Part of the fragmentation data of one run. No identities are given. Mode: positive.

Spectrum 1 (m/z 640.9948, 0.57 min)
m/e: 146.9920,181.8732,182.1248,229.9186,255.0045,257.9704,280.7436,292.9847,348.6648,351.9668,389.7516,404.0027,430.9713,447.7705,479.9944,498.8795,500.0325,512.4161,517.9954,523.1437,529.0331,537.0133,541.4504,558.9744,577.9473,633.6938,637.9610,641.0013
rel_int: 27,29,26,30,27,23,20,25,39,32,31,19,19,20,20,18,20,19,27,31,29,24,24,17,28,19,19,100

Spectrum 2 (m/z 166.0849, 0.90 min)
m/e: 120.0808,120.9748,131.0205,141.9825,149.0594,166.0850
rel_int: 100,6,6,6,13,40

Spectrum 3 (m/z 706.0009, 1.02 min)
m/e: 83.0606,87.0944,120.9796,196.9744,204.9704,207.0228,207.9732,289.9498,331.9584,373.9734,454.9597,464.9904,518.0111,522.3600,558.0156,568.7184,571.8011,581.9989,602.0234,604.8466,639.9783,640.9117,641.0010,644.0035,645.0129,684.9634
rel_int: 13,17,14,17,14,11,14,10,9,10,11,9,14,14,10,11,12,10,33,11,12,14,13,100,16,8

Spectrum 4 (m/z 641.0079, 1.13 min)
m/e: 136.8390,237.9736,247.9276,253.9663,358.9050,372.8847,381.0180,518.0077,550.2481,558.0048,562.8147,576.2370,602.0300,603.0186,617.9274,620.0440,622.9338,637.9401,641.0051
rel_int: 20,13,15,20,11,13,12,16,25,13,12,15,51,11,10,16,15,11,100

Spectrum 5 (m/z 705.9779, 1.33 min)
m/e: 82.9443,89.1065,125.9899,208.9498,228.9130,292.9249,303.9860,373.9513,426.0538,448.9817,466.8561,470.9916,476.5269,477.9916,488.8286,489.1053,493.9261,518.0021,523.9415,542.0020,551.7294,602.0236,613.9761,616.4648,622.0317,632.8822,644.0126,644.4409,645.0171,645.0840,648.0817,657.9640,662.4145,665.0595,692.8425,705.9836
rel_int: 7,7,7,6,5,10,10,5,5,9,5,9,7,7,8,10,5,5,6,7,5,22,9,10,7,6,100,6,13,11,5,5,5,7,7,46

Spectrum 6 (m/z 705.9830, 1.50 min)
m/e: 84.9604,209.0324,219.9719,247.9037,250.9100,271.9662,299.0619,327.9600,336.9487,391.9686,415.8796,435.9005,437.9927,509.9044,512.8575,530.7804,543.5663,547.1427,583.0297,592.7951,601.9858,602.0254,635.8998,644.0104,644.9764,645.0137,646.0123,677.9737,685.9832,704.2714,705.9843
rel_int: 11,11,7,6,7,7,7,7,8,5,5,6,7,5,7,7,6,6,7,11,5,12,7,100,7,28,7,9,20,6,45

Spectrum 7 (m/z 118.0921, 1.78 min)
m/e: 117.0031,117.9758,118.0861
rel_int: 5,6,100

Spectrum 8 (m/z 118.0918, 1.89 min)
m/e: 85.9359
rel_int: 100

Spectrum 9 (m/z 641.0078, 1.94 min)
m/e: 242.9259,243.0261,255.9294,291.9532,352.9431,355.9549,370.8563,387.0727,406.7885,424.7011,454.9023,471.1671,539.0155,563.0241,593.4140,594.8477,602.0305,617.9575,622.0292,637.9741,641.0015
rel_int: 15,15,18,12,17,24,13,14,24,23,21,18,16,13,24,18,100,17,17,12,60

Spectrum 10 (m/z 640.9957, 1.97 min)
m/e: 173.1301,208.9613,242.9273,267.9058,275.8908,326.9038,353.9391,371.9697,376.9020,381.7849,393.9701,411.8192,423.4010,474.0027,498.0073,517.9868,535.9550,540.0173,550.3762,559.7190,572.8270,581.9445,582.0244,583.0132,602.0251,620.0358,623.0361,637.9844,640.9961
rel_int: 22,32,24,19,18,23,19,27,22,22,18,21,24,28,19,27,16,18,27,21,15,29,20,32,100,18,15,17,92

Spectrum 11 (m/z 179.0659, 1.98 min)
m/e: 89.0586,91.0555,107.0573,115.9763,119.0483,152.9524,161.0044,179.0685
rel_int: 19,48,17,16,100,15,12,86

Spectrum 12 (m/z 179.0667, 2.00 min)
m/e: 91.0543,119.0492,134.9603,160.9418,160.9905,179.0665
rel_int: 19,100,22,19,16,67

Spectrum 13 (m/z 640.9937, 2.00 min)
m/e: 250.9829,255.0072,287.0258,308.9973,311.9521,359.1438,395.1883,441.9998,453.0499,453.7775,497.9803,518.0088,538.0002,581.9846,582.0188,602.0150,637.2056
rel_int: 74,51,42,43,45,53,32,30,68,40,38,34,43,40,100,81,43

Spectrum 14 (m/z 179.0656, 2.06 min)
m/e: 100.0770,114.9698,119.0527,155.9764,179.0649
rel_int: 35,24,100,20,23

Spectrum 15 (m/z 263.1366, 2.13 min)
m/e: 173.0092,180.9832,219.9557,261.1300,263.1364
rel_int: 5,4,3,100,32

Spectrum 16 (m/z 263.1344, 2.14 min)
m/e: 109.1062,136.9285,192.9788,205.0498,236.1008,237.9124,259.0005,261.0709,261.1302,263.1375
rel_int: 4,4,4,4,4,3,2,3,100,25

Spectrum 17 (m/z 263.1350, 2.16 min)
m/e: 103.0377,149.0217,177.0075,205.0490,212.9447,219.0838,221.1011,225.0213,230.7868,247.2557,248.8741,261.1302,263.1352
rel_int: 3,2,2,2,2,2,3,2,3,2,3,100,33

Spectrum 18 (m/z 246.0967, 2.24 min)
m/e: 97.9943,141.0549,184.0754,205.9329,226.0632
rel_int: 74,94,100,53,97

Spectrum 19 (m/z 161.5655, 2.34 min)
m/e: 113.0367,126.0477,137.0158,138.0460,139.0511,139.9801,145.0153,148.0585
rel_int: 62,46,31,43,92,32,32,100

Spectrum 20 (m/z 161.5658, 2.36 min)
m/e: 98.9773,100.9800,100.9930,102.9493,104.0312,126.0441,138.0492,139.0516,143.0063,145.0134,148.0557
rel_int: 13,12,14,10,11,36,17,100,11,11,57

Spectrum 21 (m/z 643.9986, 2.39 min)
m/e: 168.9924,202.0959,248.9251,273.0594,277.0432,285.0837,288.9657,319.9917,322.8851,327.0504,330.0264,339.2108,358.9422,374.0298,375.1497,377.1111,383.0605,393.3508,425.0971,463.1447,501.9878,562.0093,571.9985,582.0145,585.0515,601.0146,602.0243,602.6902,603.0555,622.0508,628.5193,640.9968,641.9375,644.0070
rel_int: 9,6,5,6,8,6,10,9,7,6,9,8,9,7,8,7,6,9,7,8,7,6,7,7,8,8,31,5,9,9,7,37,6,100

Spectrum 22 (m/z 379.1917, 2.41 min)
m/e: 163.0342,191.0345,199.0509,199.1771,214.0204,227.9233,229.2121,234.1264,238.8655,241.0878,247.9411,274.9238,289.9460,303.9813,308.8674,344.8991,361.1159,361.1631,367.0152,377.2081,379.1930
rel_int: 7,6,7,11,7,7,6,8,8,7,7,7,7,7,11,8,12,5,13,12,100

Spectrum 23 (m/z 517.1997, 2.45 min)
m/e: 164.9293,170.0307,233.0107,238.9589,240.9937,293.0746,318.9239,349.1831,389.2502,402.9525,417.0426,419.2235,435.7369,437.2397,438.2290,467.4794,480.9360,497.2209,499.2011,500.0521,500.2015,510.2606,515.2949,517.2032
rel_int: 5,7,6,6,5,7,4,6,7,5,4,7,4,41,5,11,4,5,5,6,5,6,6,100

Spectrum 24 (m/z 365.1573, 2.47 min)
m/e: 101.0075,135.1146,143.0109,163.0704,164.1078,166.0910,212.0300,222.9438,223.0264,231.9056,232.0890,236.9854,240.1065,242.8823,251.0807,253.0109,259.0094,274.0199,278.1072,319.1342,337.2025,343.2339,356.1860,363.1138,363.1624,363.2123,365.1564
rel_int: 3,3,3,3,3,3,3,2,3,4,3,4,4,3,4,3,2,4,2,8,3,3,3,8,100,3,44

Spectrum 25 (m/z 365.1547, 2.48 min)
m/e: 168.0702,171.1349,220.0114,232.1298,236.1076,241.0692,277.0211,305.1533,317.1061,323.0384,362.0062,363.1053,363.1619,365.1574
rel_int: 1,1,2,1,1,1,1,3,1,1,2,3,100,57

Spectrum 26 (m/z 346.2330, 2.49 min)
m/e: 87.0461,89.0606,90.0647,133.0857,134.0895,177.1119,178.1128,221.1378,222.1429,239.1472,283.1718,327.1419,327.2000,328.2036,329.2052,344.2270
rel_int: 1,41,3,47,3,20,2,3,2,4,4,1,100,29,5,7

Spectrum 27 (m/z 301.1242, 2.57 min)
m/e: 89.0754,109.0758,149.8683,150.9675,152.0555,177.0221,205.1112,205.1882,223.0603,225.2186,236.0521,237.0159,252.9574,269.0588,276.9659,279.0377,282.2235,283.1678,285.1660,290.1476,297.9415,299.1002,299.1373,299.2712,301.1251
rel_int: 2,2,2,2,3,2,2,2,2,2,2,2,3,2,2,2,3,5,2,2,2,2,2,3,100

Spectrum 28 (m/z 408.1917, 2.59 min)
m/e: 118.0499,176.1504,186.1227,212.9784,219.0180,243.9409,261.1339,267.0897,281.0253,305.1551,339.2246,349.1787,351.1828,359.2679,362.7975,365.1425,369.0247,408.1867
rel_int: 8,6,6,11,9,7,17,6,11,7,14,5,6,7,8,6,5,100

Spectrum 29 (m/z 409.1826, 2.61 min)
m/e: 142.1549,187.0623,195.0301,195.1141,220.0284,228.9609,243.1705,245.9993,272.9365,289.0480,290.9288,323.9271,325.9815,332.1802,349.0641,349.1844,360.9757,363.1675,364.2513,406.7723,407.1874,409.1835
rel_int: 2,1,1,2,2,1,1,2,1,1,2,2,2,1,2,5,1,1,1,1,100,52

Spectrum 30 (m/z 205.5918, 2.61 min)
m/e: 124.8768,139.0501,145.0184,146.0156,147.0794,159.0279,161.0661,161.0940,162.0693,163.0255,175.0270,177.0420,181.0368,182.9812,183.0175,183.0771
rel_int: 18,16,15,27,10,10,52,13,17,16,17,14,17,16,11,100

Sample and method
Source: Homo sapiens
MS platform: maXis
Study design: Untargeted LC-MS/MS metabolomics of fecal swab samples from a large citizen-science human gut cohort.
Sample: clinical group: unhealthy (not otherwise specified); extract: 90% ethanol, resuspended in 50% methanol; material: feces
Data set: AmericanGut3K dataset
Repository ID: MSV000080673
